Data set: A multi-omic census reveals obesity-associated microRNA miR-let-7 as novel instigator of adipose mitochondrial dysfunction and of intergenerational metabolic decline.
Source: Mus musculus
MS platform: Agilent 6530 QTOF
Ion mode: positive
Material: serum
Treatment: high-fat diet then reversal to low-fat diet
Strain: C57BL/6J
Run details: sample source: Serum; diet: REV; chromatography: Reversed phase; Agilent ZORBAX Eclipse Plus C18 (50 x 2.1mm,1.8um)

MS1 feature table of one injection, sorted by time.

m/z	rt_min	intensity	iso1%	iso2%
433.154	3.36	9.1e2	-	-
184.986	3.36	8.2e2	-	-
100.157	3.36	7.9e2	-	-
339.152	3.36	7.4e2	-	-
136.056	3.37	1.7e3	-	-
210.095	3.37	1.6e3	-	-
419.315	3.37	8.4e2	-	-
109.076	3.38	1.1e3	-	-
99.043	3.38	7.3e2	-	-
143.994	3.38	7.1e2	-	-
441.297	3.38	6.6e2	-	-
257.967	3.39	8.1e2	-	-
142.055	3.39	7.7e2	-	-
197.997	3.39	7.6e2	-	-
149.984	3.39	7.4e2	-	-
89.008	3.39	7.3e2	-	-
156.099	3.39	7.2e2	-	-
136.051	3.40	1.9e3	-	-
82.024	3.40	6.6e2	-	-
154.968	3.40	1.5e3	-	-
943.984	3.40	1.0e3	-	-
203.053	3.41	9.6e2	-	-
127.039	3.41	7.1e2	-	-
116.071	3.41	6.9e2	-	-
367.150	3.41	3.5e3	-	-
184.984	3.41	9.2e2	-	-
152.027	3.41	7.7e2	-	-
195.119	3.41	6.6e2	-	-
158.964	3.42	3.1e3	-	-
160.077	3.42	6.8e2	-	-
100.156	3.43	9.6e2	-	-
203.049	3.43	8.5e2	-	-
96.961	3.43	7.1e2	-	-
178.122	3.43	1.9e3	-	-
130.964	3.43	9.7e2	-	-
102.127	3.44	8.7e2	-	-
257.969	3.44	8.6e2	-	-
332.131	3.44	7.0e2	-	-
90.508	3.45	1.7e3	-	-
142.961	3.45	1.2e3	-	-
